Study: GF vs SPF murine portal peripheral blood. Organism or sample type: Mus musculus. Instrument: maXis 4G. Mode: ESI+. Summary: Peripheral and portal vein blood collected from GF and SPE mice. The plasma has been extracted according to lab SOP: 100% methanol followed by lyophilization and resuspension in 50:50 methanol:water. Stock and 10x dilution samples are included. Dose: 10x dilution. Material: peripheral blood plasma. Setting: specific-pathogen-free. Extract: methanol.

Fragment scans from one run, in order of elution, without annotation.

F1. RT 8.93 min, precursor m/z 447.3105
m/z (Th) | Intensity
447.3048 | 100
255.2119 | 87
273.2257 | 87
274.2185 | 65
256.2195 | 48
208.9569 | 22
147.1173 | 21
269.1158 | 18
420.8903 | 18
374.0944 | 18
107.0849 | 18
362.0313 | 18
119.0853 | 17
341.1827 | 17

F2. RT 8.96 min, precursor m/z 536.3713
m/z (Th) | Intensity
184.0737 | 100
536.3661 | 62
104.1096 | 30
518.3552 | 12
412.7989 | 7
448.7274 | 7
464.5242 | 6
185.0756 | 6
240.0136 | 5
355.1383 | 5
213.0481 | 5
282.9231 | 5
510.9662 | 5
456.2455 | 4

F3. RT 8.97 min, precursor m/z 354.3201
m/z (Th) | Intensity
331.3067 | 100
332.3053 | 31
354.3187 | 26
131.0939 | 22
295.2864 | 18
227.0852 | 14
267.0446 | 13
75.0285 | 12
305.1287 | 12
150.1000 | 12
153.0975 | 12
124.9380 | 11
209.0765 | 11
237.1044 | 11

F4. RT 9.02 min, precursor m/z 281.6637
m/z (Th) | Intensity
240.1006 | 100
184.0740 | 43
86.0984 | 24
125.0023 | 20
154.9408 | 17
112.9919 | 13
118.9219 | 13
223.0594 | 11
116.0168 | 10
232.9971 | 10
180.9623 | 10
222.0221 | 9
143.0021 | 9
104.1102 | 8

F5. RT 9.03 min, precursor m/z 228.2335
m/z (Th) | Intensity
228.2323 | 100
128.9546 | 6
177.1067 | 5
168.0985 | 5
120.9760 | 5
141.9569 | 5
211.2106 | 5
213.1483 | 4
163.9433 | 4
188.9779 | 4
157.1433 | 4
182.9777 | 4
169.0881 | 4
137.0054 | 4

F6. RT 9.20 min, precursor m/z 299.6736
m/z (Th) | Intensity
291.1723 | 100
282.1583 | 89
162.9475 | 72
180.9619 | 64
136.9311 | 60
263.0939 | 58
128.9821 | 57
230.1475 | 54
149.9441 | 53
104.1077 | 52
296.0953 | 52
192.9604 | 49
296.1587 | 47
276.0807 | 46

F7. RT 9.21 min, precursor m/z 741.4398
m/z (Th) | Intensity
741.4383 | 100
184.0744 | 3
271.1192 | 3
183.0957 | 2
669.3528 | 2
104.1091 | 2
315.1729 | 2
139.0352 | 2
189.0419 | 2
609.4166 | 2
678.7208 | 2
739.4934 | 2
227.0887 | 2
287.8069 | 2

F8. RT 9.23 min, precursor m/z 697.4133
m/z (Th) | Intensity
697.4135 | 100
104.1091 | 3
694.4657 | 3
651.4119 | 2
183.0661 | 2
324.2013 | 2
177.1116 | 2
598.3025 | 2
227.0908 | 2
693.4100 | 2
625.3127 | 1
191.0720 | 1
447.2226 | 1
604.5295 | 1

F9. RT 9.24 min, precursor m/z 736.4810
m/z (Th) | Intensity
184.0760 | 100
736.4816 | 68
211.0750 | 16
104.1061 | 14
315.1439 | 13
246.0717 | 12
185.0755 | 11
546.7594 | 11
355.9136 | 11
734.5834 | 11
159.1090 | 10
563.2180 | 10
118.0769 | 9
146.1143 | 9

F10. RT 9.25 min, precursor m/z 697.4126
m/z (Th) | Intensity
697.4103 | 100
184.0734 | 4
546.3531 | 3
243.0855 | 2
694.7759 | 2
694.0821 | 2
220.0222 | 2
379.1043 | 2
388.1839 | 2
96.9215 | 2
316.0758 | 2
413.2894 | 1
126.0591 | 1
198.9620 | 1

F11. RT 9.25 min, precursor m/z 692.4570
m/z (Th) | Intensity
692.4629 | 100
625.3148 | 18
277.2154 | 17
165.0905 | 16
89.0604 | 16
211.0909 | 12
414.9691 | 11
370.1012 | 11
406.7535 | 10
627.2938 | 10
527.7515 | 10
649.1470 | 10
603.4132 | 9
319.2277 | 9

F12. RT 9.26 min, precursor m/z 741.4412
m/z (Th) | Intensity
741.4377 | 100
104.1080 | 9
170.0547 | 9
271.1532 | 7
714.2331 | 7
134.0875 | 7
539.6637 | 7
227.0874 | 7
271.1247 | 7
571.5750 | 7
139.0650 | 6
710.6913 | 6
603.5333 | 6
679.0051 | 6

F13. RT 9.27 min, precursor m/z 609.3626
m/z (Th) | Intensity
609.3599 | 100
606.4358 | 3
271.1526 | 2
243.0849 | 2
555.8590 | 2
104.1009 | 2
272.1524 | 2
287.1026 | 2
290.1286 | 2
164.9297 | 2
560.3912 | 2
408.7784 | 2
562.8335 | 2
322.9884 | 2

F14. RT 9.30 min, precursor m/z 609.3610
m/z (Th) | Intensity
609.3599 | 100
140.0449 | 3
228.0955 | 3
605.4015 | 2
170.0592 | 2
224.1274 | 2
240.8456 | 2
329.1457 | 2
217.1276 | 2
304.9274 | 2
248.9396 | 2
215.0915 | 2
326.8401 | 2
147.0974 | 1

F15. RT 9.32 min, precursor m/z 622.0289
m/z (Th) | Intensity
622.0294 | 100
540.0048 | 10
558.0194 | 5
393.9735 | 5
477.9912 | 5
475.9895 | 3
455.9922 | 3
287.9481 | 3
269.9382 | 3
289.9439 | 3
351.9642 | 2
288.9298 | 2
415.9792 | 2
413.9798 | 2

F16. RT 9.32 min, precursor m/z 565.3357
m/z (Th) | Intensity
565.3378 | 100
337.2066 | 4
139.0383 | 2
478.3300 | 2
104.1120 | 1
273.1208 | 1
316.1378 | 1
283.1102 | 1
214.0930 | 1
233.0948 | 1
331.1705 | 1
242.9017 | 1
165.0896 | 1
562.3850 | 1

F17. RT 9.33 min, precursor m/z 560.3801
m/z (Th) | Intensity
560.3771 | 100
177.1187 | 13
165.0940 | 13
515.3835 | 11
339.2177 | 11
453.2256 | 11
277.2212 | 10
144.9947 | 9
503.6560 | 9
205.1070 | 9
515.3547 | 8
365.1517 | 8
488.9428 | 8
233.1968 | 8

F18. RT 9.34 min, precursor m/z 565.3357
m/z (Th) | Intensity
565.3354 | 100
86.0975 | 4
227.0886 | 3
389.3898 | 2
398.7567 | 2
338.2085 | 2
103.0755 | 2
388.2038 | 2
521.7315 | 2
167.0393 | 2
414.0864 | 2
268.0877 | 2
145.0302 | 2
175.0437 | 2

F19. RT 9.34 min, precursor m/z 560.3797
m/z (Th) | Intensity
560.3795 | 100
277.2207 | 24
103.0764 | 17
89.0574 | 17
275.1679 | 14
349.2298 | 14
303.6734 | 13
404.2307 | 12
306.8318 | 12
233.1945 | 11
278.2241 | 11
177.1080 | 11
399.2632 | 11
481.2533 | 11

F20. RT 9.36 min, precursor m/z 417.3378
m/z (Th) | Intensity
417.3358 | 100
97.0631 | 21
145.1219 | 18
401.3375 | 15
98.9205 | 14
109.1045 | 13
263.0494 | 13
222.9699 | 13
300.2404 | 12
346.6541 | 11
399.4810 | 11
387.2587 | 10
86.0999 | 10
299.2420 | 10

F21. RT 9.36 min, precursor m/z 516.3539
m/z (Th) | Intensity
516.3572 | 100
471.3362 | 34
271.1186 | 23
277.2210 | 22
513.8448 | 21
481.2951 | 17
496.0687 | 16
513.3339 | 16
357.7982 | 16
495.5898 | 15
511.5132 | 14
159.1015 | 14
510.8637 | 13
89.0655 | 13

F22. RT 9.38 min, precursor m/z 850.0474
m/z (Th) | Intensity
807.9982 | 100
809.0016 | 22
850.0500 | 20
675.9828 | 11
696.9463 | 8
212.9172 | 8
810.0411 | 7
155.9826 | 7
694.0180 | 6
632.1822 | 6
746.3123 | 6
802.9808 | 6
668.3990 | 5
148.9767 | 5

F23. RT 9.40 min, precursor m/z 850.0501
m/z (Th) | Intensity
807.9968 | 100
850.0515 | 21
809.0018 | 20
184.0759 | 11
502.3210 | 10
185.9467 | 8
810.0113 | 7
319.9404 | 7
230.9825 | 7
634.3178 | 6
245.9371 | 6
299.9320 | 6
848.5133 | 6
543.9588 | 6

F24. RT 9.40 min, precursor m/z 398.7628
m/z (Th) | Intensity
337.2011 | 100
319.1924 | 58
332.2191 | 38
320.2023 | 35
398.7616 | 34
226.0188 | 32
196.1133 | 31
339.2200 | 31
189.0120 | 31
260.1378 | 31
125.9488 | 28
338.2197 | 28
331.2437 | 26
84.0921 | 26

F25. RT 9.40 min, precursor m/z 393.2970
m/z (Th) | Intensity
393.2970 | 100
353.2923 | 24
338.2832 | 15
117.9924 | 14
174.0762 | 13
368.1048 | 13
221.0464 | 12
324.9433 | 12
164.9965 | 12
177.0887 | 12
365.1531 | 12
350.2801 | 11
209.1216 | 11
380.2734 | 11

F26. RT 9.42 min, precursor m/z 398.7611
m/z (Th) | Intensity
337.2057 | 100
338.2050 | 28
398.7607 | 26
355.2162 | 21
269.0388 | 19
319.1954 | 17
125.0009 | 15
321.2034 | 14
144.1120 | 14
175.1526 | 14
158.9317 | 13
239.0086 | 13
209.0802 | 12
357.2307 | 12

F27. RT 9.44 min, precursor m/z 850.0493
m/z (Th) | Intensity
807.9986 | 100
850.0459 | 16
227.9258 | 14
318.9188 | 12
675.9858 | 11
809.0170 | 10
625.5222 | 10
543.9698 | 9
593.8361 | 9
449.9682 | 9
810.0070 | 9
289.9438 | 9
515.9731 | 8
83.0891 | 8

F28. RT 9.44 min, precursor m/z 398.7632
m/z (Th) | Intensity
337.2074 | 100
319.1965 | 54
313.2060 | 21
379.3197 | 17
340.2281 | 15
287.0849 | 15
358.0005 | 15
320.1883 | 14
95.0872 | 13
397.1742 | 12
355.2142 | 12
201.1723 | 11
360.3289 | 11
222.0822 | 10

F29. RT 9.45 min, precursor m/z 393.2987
m/z (Th) | Intensity
393.2972 | 100
149.0224 | 16
369.2499 | 11
246.9274 | 11
325.0615 | 11
361.2781 | 11
266.0745 | 10
268.0628 | 9
85.0665 | 9
244.9787 | 8
385.2329 | 8
263.9786 | 7
342.9142 | 7
176.9150 | 7

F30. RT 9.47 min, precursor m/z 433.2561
m/z (Th) | Intensity
433.2563 | 100
228.9969 | 11
431.2691 | 7
416.2768 | 6
93.0685 | 5
163.0160 | 5
345.1493 | 5
90.9047 | 4
409.0399 | 4
203.1797 | 4
417.8734 | 4
409.2787 | 4
86.0960 | 4
162.9704 | 4

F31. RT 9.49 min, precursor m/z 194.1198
m/z (Th) | Intensity
194.1191 | 100
135.0442 | 36
131.0038 | 14
170.9626 | 14
151.9507 | 13
152.0406 | 13
109.9576 | 11
130.0185 | 10
167.0662 | 10
178.0930 | 10
151.9825 | 10
174.0467 | 9
133.0882 | 8
171.9433 | 8

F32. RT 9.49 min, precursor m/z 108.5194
m/z (Th) | Intensity
87.0052 | 100
96.0101 | 65
77.0012 | 20
106.0367 | 17
77.9985 | 17
93.0213 | 15
95.0141 | 14
99.9502 | 9
98.9519 | 7
87.0465 | 4

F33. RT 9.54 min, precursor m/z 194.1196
m/z (Th) | Intensity
194.1182 | 100
169.9584 | 32
136.0500 | 31
167.0716 | 23
111.0414 | 15
153.9603 | 13
117.0008 | 13
129.0207 | 12
177.1274 | 12
113.9411 | 11
107.9642 | 7
151.9520 | 4

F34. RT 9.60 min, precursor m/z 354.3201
m/z (Th) | Intensity
331.3074 | 100
354.3238 | 50
332.3090 | 25
117.0746 | 23
75.0263 | 19
99.0647 | 15
113.0796 | 15
314.2984 | 15
95.0173 | 14
79.0220 | 13
101.0433 | 12
131.0919 | 11
135.0853 | 11
129.0732 | 11

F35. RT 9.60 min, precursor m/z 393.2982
m/z (Th) | Intensity
393.2957 | 100
281.1940 | 20
368.2830 | 20
164.0598 | 19
391.2494 | 19
124.9960 | 18
138.9860 | 18
149.0249 | 18
185.1274 | 18
114.0169 | 16
191.0689 | 16
194.0011 | 14
258.1539 | 14
371.7254 | 14

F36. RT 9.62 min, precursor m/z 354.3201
m/z (Th) | Intensity
331.3035 | 100
332.3035 | 67
354.3180 | 39
99.0626 | 39
314.2980 | 31
131.0908 | 25
313.2914 | 25
77.0083 | 23
308.1898 | 22
111.0616 | 21
89.0419 | 21
318.2126 | 20
75.0266 | 20
223.1348 | 16

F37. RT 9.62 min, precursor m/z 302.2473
m/z (Th) | Intensity
302.2439 | 100
226.9620 | 11
80.9481 | 10
257.9853 | 9
109.1015 | 9
158.1343 | 9
210.0605 | 9
259.2559 | 8
238.8684 | 8
135.1200 | 7
243.0484 | 7
233.0725 | 7
246.1074 | 7
141.0578 | 6

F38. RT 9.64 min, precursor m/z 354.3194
m/z (Th) | Intensity
331.3050 | 100
313.2939 | 48
354.3222 | 24
314.2964 | 20
95.0175 | 13
101.0607 | 13
89.0444 | 13
332.3203 | 13
333.3033 | 13
99.0826 | 12
177.1249 | 12
297.9968 | 12
182.0737 | 11
131.0922 | 10

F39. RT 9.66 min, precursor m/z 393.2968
m/z (Th) | Intensity
393.2972 | 100
294.8330 | 13
368.2824 | 13
223.0954 | 10
259.1048 | 10
240.1308 | 10
177.0189 | 10
250.9077 | 10
193.0838 | 9
237.0786 | 9
213.0641 | 9
177.1092 | 8
203.1433 | 8
285.1205 | 8

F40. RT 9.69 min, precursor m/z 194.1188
m/z (Th) | Intensity
194.1165 | 100
135.0430 | 56
134.0216 | 17
151.9789 | 15
133.0098 | 14
140.9506 | 13
182.9295 | 13
107.9634 | 12
138.0638 | 12
150.9286 | 11
152.9727 | 5

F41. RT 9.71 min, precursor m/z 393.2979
m/z (Th) | Intensity
137.0614 | 100
391.3303 | 97
294.9543 | 95
150.0993 | 82
344.6960 | 79
368.7854 | 79
371.2620 | 79
351.1183 | 77
99.0445 | 74
113.0946 | 74
149.0222 | 74
165.1598 | 74
340.1660 | 74
162.9699 | 72

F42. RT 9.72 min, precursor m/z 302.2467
m/z (Th) | Intensity
302.2445 | 100
99.9910 | 17
131.9343 | 12
82.0235 | 12
149.9406 | 12
297.2538 | 11
292.1031 | 10
161.9984 | 10
274.8903 | 9
220.0282 | 9
133.9819 | 8
231.8753 | 7
296.8861 | 7
216.1069 | 6

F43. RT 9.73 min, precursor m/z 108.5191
m/z (Th) | Intensity
87.0074 | 100
96.0104 | 56
78.0024 | 43
97.0015 | 37
95.0334 | 27
86.0074 | 26
85.0073 | 26
86.0317 | 20
83.0290 | 19

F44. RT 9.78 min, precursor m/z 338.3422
m/z (Th) | Intensity
338.3418 | 100
321.3219 | 14
263.2347 | 13
280.2634 | 12
95.0896 | 10
114.0933 | 8
125.0182 | 8
142.1211 | 8
181.1747 | 8
81.0717 | 7
123.1168 | 7
237.1244 | 7
111.1147 | 7
153.0094 | 6

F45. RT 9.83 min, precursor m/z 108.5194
m/z (Th) | Intensity
87.0061 | 100
77.0019 | 41
96.0122 | 40
88.0050 | 21
82.9989 | 19
81.9992 | 18
95.0169 | 15
95.8741 | 5

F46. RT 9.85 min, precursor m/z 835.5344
m/z (Th) | Intensity
575.5029 | 100
184.0745 | 92
576.5035 | 30
832.5903 | 17
183.0635 | 10
780.5616 | 10
833.6411 | 8
577.5054 | 8
146.9869 | 8
239.2313 | 7
264.2722 | 6
528.0246 | 6
833.5754 | 6
832.9882 | 6

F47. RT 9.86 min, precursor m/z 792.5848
m/z (Th) | Intensity
184.0749 | 100
792.5776 | 11
417.2065 | 10
781.5491 | 9
649.5263 | 7
788.5984 | 7
291.9796 | 7
86.0979 | 7
181.0826 | 6
124.9994 | 6
789.6296 | 6
255.1293 | 6
330.2407 | 6
265.2701 | 6

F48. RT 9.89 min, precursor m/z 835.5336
m/z (Th) | Intensity
184.0755 | 100
575.5048 | 67
576.5074 | 22
86.0972 | 21
832.5795 | 10
146.9825 | 10
125.0003 | 9
780.5747 | 7
577.5026 | 7
239.2363 | 6
831.5680 | 6
99.0824 | 5
807.9985 | 5
597.4782 | 5

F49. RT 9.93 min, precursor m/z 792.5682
m/z (Th) | Intensity
184.0745 | 100
792.5582 | 19
185.0796 | 13
162.9482 | 10
125.0012 | 10
575.5045 | 8
542.4815 | 7
578.5463 | 6
509.6972 | 6
788.5965 | 5
781.5612 | 5
121.0982 | 5
790.5405 | 5
264.2652 | 5

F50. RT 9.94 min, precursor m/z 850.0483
m/z (Th) | Intensity
808.0027 | 100
809.0052 | 28
850.0591 | 12
758.5673 | 11
502.3305 | 9
184.0782 | 9
848.4625 | 8
175.9871 | 8
716.5521 | 7
563.9683 | 7
125.0045 | 6
181.0243 | 6
523.9595 | 6
721.4989 | 6

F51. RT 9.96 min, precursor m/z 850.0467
m/z (Th) | Intensity
807.9968 | 100
808.9992 | 26
850.0430 | 23
245.9379 | 19
675.9872 | 15
99.0432 | 13
502.3300 | 12
146.9820 | 11
319.9326 | 10
317.9349 | 9
288.9377 | 9
543.9732 | 8
236.9604 | 8
185.9539 | 8

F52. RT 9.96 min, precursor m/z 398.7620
m/z (Th) | Intensity
337.2026 | 100
388.2666 | 48
331.2161 | 46
319.1979 | 32
123.0414 | 26
338.2092 | 23
355.2067 | 20
379.2505 | 20
163.0192 | 19
184.0743 | 18
357.2263 | 18
388.7578 | 18
321.2118 | 17
387.0072 | 16

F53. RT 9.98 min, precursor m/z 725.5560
m/z (Th) | Intensity
725.5550 | 100
184.0728 | 80
125.0000 | 55
337.2726 | 54
722.4619 | 36
186.0795 | 35
565.8194 | 24
675.2542 | 23
145.0211 | 22
723.0394 | 20
542.4941 | 20
193.0833 | 19
543.4922 | 19
536.8770 | 19

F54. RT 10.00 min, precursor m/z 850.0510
m/z (Th) | Intensity
808.0005 | 100
808.9901 | 33
184.0735 | 23
850.0463 | 23
655.9708 | 12
675.9836 | 12
146.9840 | 11
245.9374 | 10
640.7695 | 9
235.9757 | 8
521.3058 | 8
515.9751 | 7
431.0352 | 7
88.0530 | 7

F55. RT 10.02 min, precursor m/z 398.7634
m/z (Th) | Intensity
337.2074 | 100
319.1937 | 28
338.2129 | 28
388.2439 | 23
86.0979 | 19
355.2160 | 19
313.2065 | 18
331.2176 | 16
339.2188 | 16
398.7633 | 15
195.9455 | 13
239.2445 | 11
340.8436 | 11
85.1034 | 10

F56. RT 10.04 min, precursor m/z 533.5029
m/z (Th) | Intensity
278.2485 | 100
487.8106 | 10
506.3664 | 10
240.9842 | 9
247.0941 | 9
194.9399 | 9
463.8762 | 9
515.1878 | 9
371.2601 | 8
445.1581 | 8
285.1595 | 8
362.2180 | 8
449.1342 | 8
278.2098 | 8

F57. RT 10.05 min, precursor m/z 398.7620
m/z (Th) | Intensity
337.2034 | 100
379.2506 | 24
162.9492 | 22
338.2123 | 20
355.2158 | 19
197.0775 | 16
319.1862 | 15
118.0009 | 14
380.2397 | 14
242.1594 | 14
389.2439 | 13
166.0650 | 12
180.9632 | 12
311.3024 | 12

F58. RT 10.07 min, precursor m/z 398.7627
m/z (Th) | Intensity
337.2044 | 100
319.1916 | 61
398.7675 | 42
339.2247 | 32
86.0963 | 28
338.3511 | 27
397.1909 | 23
162.9511 | 19
379.3100 | 19
198.9753 | 18
251.1258 | 18
269.1410 | 18
220.0811 | 17
391.7477 | 16

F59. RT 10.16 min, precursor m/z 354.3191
m/z (Th) | Intensity
331.3035 | 100
313.2931 | 43
184.0745 | 40
354.3196 | 33
332.3057 | 29
264.2705 | 28
131.0900 | 15
314.2940 | 15
349.3148 | 12
77.0072 | 12
117.0740 | 9
147.0855 | 8
295.2835 | 7
95.0169 | 7

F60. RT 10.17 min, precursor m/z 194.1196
m/z (Th) | Intensity
194.1195 | 100
135.0433 | 20
131.9505 | 16
152.9344 | 11
169.9686 | 11
178.9583 | 9
189.0474 | 8
174.8456 | 6

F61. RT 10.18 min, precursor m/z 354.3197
m/z (Th) | Intensity
331.3049 | 100
354.3204 | 34
184.0728 | 28
332.3095 | 27
264.2691 | 23
313.3001 | 16
77.0066 | 12
113.0820 | 12
75.0314 | 10
147.0828 | 10
125.0053 | 9
118.0758 | 8
125.1361 | 8
99.0627 | 7

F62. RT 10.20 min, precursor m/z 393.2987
m/z (Th) | Intensity
393.2961 | 100
391.1709 | 29
353.2844 | 24
277.0682 | 16
264.2735 | 16
234.1227 | 14
149.0309 | 13
253.1432 | 13
261.1444 | 13
365.7299 | 13
230.1217 | 12
162.9498 | 12
173.9877 | 12
117.0702 | 11

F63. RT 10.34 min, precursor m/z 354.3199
m/z (Th) | Intensity
331.3029 | 100
131.0909 | 28
313.2947 | 27
332.3075 | 21
184.0745 | 17
354.3167 | 14
99.0631 | 13
147.0825 | 12
264.2672 | 12
113.0797 | 12
349.3158 | 11
77.0069 | 11
75.0277 | 10
111.1210 | 9

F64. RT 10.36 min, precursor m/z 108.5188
m/z (Th) | Intensity
87.0055 | 100
82.9983 | 36
96.0113 | 20
101.0127 | 12
95.0108 | 11
85.0093 | 10
107.0175 | 10
86.0078 | 9
79.9427 | 7
99.9499 | 6

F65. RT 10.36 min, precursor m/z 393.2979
m/z (Th) | Intensity
393.2976 | 100
380.2726 | 34
267.1267 | 27
391.2448 | 27
371.2637 | 24
97.0651 | 23
248.1511 | 20
133.0833 | 19
276.1506 | 19
237.1046 | 18
333.1730 | 18
337.2061 | 18
190.0524 | 18
220.1424 | 17

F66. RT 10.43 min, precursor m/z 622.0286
m/z (Th) | Intensity
622.0276 | 100
540.0114 | 11
269.9374 | 5
558.0273 | 5
475.9918 | 4
274.9338 | 4
227.9287 | 4
331.9534 | 4
245.9397 | 3
288.9265 | 3
351.9650 | 3
391.9846 | 3
246.9256 | 3
289.9436 | 3

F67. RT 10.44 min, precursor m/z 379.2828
m/z (Th) | Intensity
379.2807 | 100
377.1562 | 15
291.9947 | 13
267.2973 | 13
358.0039 | 13
97.0627 | 12
163.0775 | 12
79.0574 | 9
335.1679 | 9
80.9492 | 9
210.2357 | 9
111.0402 | 9
123.0379 | 9
317.1438 | 9

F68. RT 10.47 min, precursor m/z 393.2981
m/z (Th) | Intensity
393.3012 | 100
174.9883 | 15
371.7647 | 13
359.2812 | 11
299.1414 | 10
361.0878 | 10
391.1527 | 10
205.1322 | 9
217.2003 | 9
379.7992 | 9
99.0827 | 9
337.2235 | 9
372.1899 | 9
327.1634 | 8

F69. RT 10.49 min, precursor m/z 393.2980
m/z (Th) | Intensity
393.2936 | 100
337.2069 | 17
184.0784 | 16
359.2769 | 14
184.9503 | 13
253.1060 | 13
131.0033 | 13
353.2923 | 13
170.9951 | 12
149.1349 | 11
369.1627 | 11
180.9589 | 11
198.9885 | 10
319.1961 | 10

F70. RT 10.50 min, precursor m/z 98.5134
m/z (Th) | Intensity
97.0118 | 100
88.0079 | 27
96.0110 | 25
87.0066 | 14
79.0010 | 14
90.9496 | 9
77.9987 | 4

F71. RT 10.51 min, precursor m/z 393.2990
m/z (Th) | Intensity
393.2975 | 100
153.0592 | 10
371.2604 | 9
380.2661 | 9
353.1724 | 9
101.0605 | 8
257.1917 | 8
377.2017 | 8
123.0825 | 7
291.1627 | 7
391.2108 | 7
89.0534 | 6
371.7641 | 6
331.0990 | 6

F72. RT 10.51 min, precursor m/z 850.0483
m/z (Th) | Intensity
808.0015 | 100
184.0751 | 41
808.9987 | 18
675.9819 | 15
850.0446 | 12
185.0810 | 11
250.1472 | 9
563.9744 | 9
155.0002 | 8
479.3328 | 8
725.5328 | 8
848.4630 | 7
175.9860 | 7
847.4796 | 7

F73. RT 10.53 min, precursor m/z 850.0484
m/z (Th) | Intensity
807.9973 | 100
809.0031 | 47
184.0734 | 41
850.0480 | 29
478.3301 | 21
227.9250 | 20
502.3322 | 20
351.1726 | 17
503.3238 | 15
125.0030 | 13
445.2571 | 13
780.5391 | 13
278.2703 | 12
134.9303 | 12

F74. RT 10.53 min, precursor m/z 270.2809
m/z (Th) | Intensity
270.2793 | 100
163.1150 | 10
116.9706 | 9
123.0371 | 9
233.1106 | 9
181.1229 | 8
131.0714 | 8
97.9944 | 8
124.0854 | 8
181.0813 | 8
97.1010 | 7
171.1033 | 7
98.1072 | 7
121.0325 | 7

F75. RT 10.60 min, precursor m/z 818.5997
m/z (Th) | Intensity
184.0747 | 100
818.5939 | 12
125.0003 | 10
185.0803 | 5
86.0971 | 4
505.1880 | 4
186.0829 | 4
815.6659 | 4
814.5721 | 4
529.3667 | 3
137.0076 | 3
468.0893 | 3
398.9471 | 3
725.5702 | 3

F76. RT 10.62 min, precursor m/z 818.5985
m/z (Th) | Intensity
184.0748 | 100
818.5951 | 20
185.0779 | 13
124.9992 | 11
195.1028 | 7
816.5408 | 4
510.2673 | 4
221.0667 | 4
816.3273 | 3
502.3305 | 3
816.7016 | 3
140.0665 | 3
798.5189 | 3
751.2802 | 3

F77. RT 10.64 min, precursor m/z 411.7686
m/z (Th) | Intensity
345.2078 | 100
125.0045 | 60
339.2203 | 58
319.1951 | 43
364.2104 | 43
229.0707 | 38
249.2706 | 34
298.1747 | 31
341.2192 | 31
262.1978 | 30
297.1662 | 30
359.0677 | 30
86.0974 | 29
217.9289 | 29

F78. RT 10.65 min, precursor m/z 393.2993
m/z (Th) | Intensity
393.2969 | 100
184.0759 | 19
167.0424 | 14
223.9836 | 14
224.1353 | 13
273.0873 | 13
371.7601 | 13
123.0779 | 13
172.9929 | 13
145.0959 | 12
262.2479 | 12
235.1368 | 11
125.0001 | 11
391.2598 | 11

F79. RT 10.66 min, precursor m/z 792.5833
m/z (Th) | Intensity
184.0742 | 100
185.0775 | 10
788.6007 | 10
86.0967 | 9
125.0011 | 8
792.5921 | 4
790.5438 | 3
650.5441 | 2
146.9810 | 2
758.5699 | 2

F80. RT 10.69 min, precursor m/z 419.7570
m/z (Th) | Intensity
361.1790 | 100
184.9899 | 68
86.0978 | 66
224.0001 | 61
184.0730 | 56
192.0056 | 53
163.0167 | 52
140.0680 | 51
125.0074 | 49
335.1743 | 47
189.0066 | 43
258.0121 | 41
231.0501 | 40
293.1352 | 39

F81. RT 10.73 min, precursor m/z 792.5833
m/z (Th) | Intensity
184.0744 | 100
185.0776 | 11
788.6058 | 9
125.0005 | 8
790.5679 | 6
86.0966 | 5
792.5735 | 3
186.0775 | 3
789.6005 | 3
787.6047 | 2

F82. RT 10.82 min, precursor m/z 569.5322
m/z (Th) | Intensity
569.5325 | 100
552.5366 | 4
317.2522 | 3
99.0630 | 3
318.2581 | 3
421.7985 | 2
567.3461 | 2
85.1026 | 2
551.5250 | 2
102.0799 | 2
86.1002 | 2
372.2532 | 2
219.1081 | 2
367.2043 | 2

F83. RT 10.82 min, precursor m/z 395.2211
m/z (Th) | Intensity
393.2962 | 100
349.1893 | 49
372.2021 | 33
331.1750 | 29
350.1975 | 27
313.1789 | 26
367.2103 | 25
199.0028 | 23
191.0026 | 20
347.1825 | 20
158.9792 | 19
185.0194 | 18
211.0033 | 17
146.9953 | 16

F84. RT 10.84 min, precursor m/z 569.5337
m/z (Th) | Intensity
569.5330 | 100
317.2509 | 12
184.0735 | 11
313.2908 | 8
254.1464 | 7
567.2864 | 7
478.3439 | 6
397.7693 | 5
77.0066 | 5
225.0463 | 5
339.1664 | 5
337.1647 | 5
159.9613 | 5
536.9893 | 5

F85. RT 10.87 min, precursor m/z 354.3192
m/z (Th) | Intensity
331.3057 | 100
354.3224 | 29
117.0735 | 22
313.2924 | 22
349.3133 | 21
129.0724 | 14
332.3037 | 14
75.0274 | 13
77.0072 | 12
132.0888 | 12
131.0911 | 10
315.2780 | 10
99.0630 | 10
147.0852 | 9

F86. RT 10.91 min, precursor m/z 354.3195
m/z (Th) | Intensity
331.3043 | 100
354.3218 | 45
313.2946 | 44
332.3036 | 33
99.0629 | 21
75.0280 | 18
117.0738 | 14
314.2971 | 14
77.0063 | 12
349.3162 | 12
131.0883 | 9
111.0660 | 9
113.0802 | 7
147.0918 | 7

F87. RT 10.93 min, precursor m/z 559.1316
m/z (Th) | Intensity
559.1337 | 100
225.0430 | 9
373.1030 | 8
403.2639 | 5
161.1303 | 5
299.0681 | 5
329.1540 | 5
163.0177 | 4
374.0966 | 4
557.2927 | 4
269.1450 | 4
403.2228 | 4
123.0866 | 4
223.0653 | 4

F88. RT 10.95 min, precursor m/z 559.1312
m/z (Th) | Intensity
559.1336 | 100
357.0679 | 9
287.0125 | 7
374.0961 | 7
373.0862 | 6
153.0512 | 6
163.0137 | 6
419.2653 | 6
184.1085 | 6
253.1090 | 6
170.1637 | 6
215.1423 | 6
251.9655 | 6
174.9685 | 5

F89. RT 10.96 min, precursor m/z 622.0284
m/z (Th) | Intensity
622.0302 | 100
540.0087 | 11
228.9102 | 5
331.9505 | 4
289.9448 | 4
227.9283 | 3
393.9732 | 3
475.9874 | 3
248.9166 | 3
287.9476 | 3
338.3436 | 3
477.9896 | 3
245.9369 | 3
415.9727 | 3

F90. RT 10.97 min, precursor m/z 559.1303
m/z (Th) | Intensity
559.1345 | 100
335.1669 | 21
506.3615 | 19
184.0763 | 12
502.3323 | 11
420.7705 | 11
478.3299 | 10
557.2914 | 9
361.1795 | 9
89.0631 | 9
157.0871 | 9
334.1689 | 8
86.0986 | 8
225.0674 | 8

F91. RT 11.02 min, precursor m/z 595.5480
m/z (Th) | Intensity
595.5468 | 100
593.5853 | 26
310.3246 | 22
337.1754 | 22
341.1638 | 22
434.3014 | 20
538.3639 | 20
171.9996 | 17
578.5385 | 17
207.0989 | 17
165.0540 | 16
184.0739 | 16
87.1010 | 16
156.0818 | 16
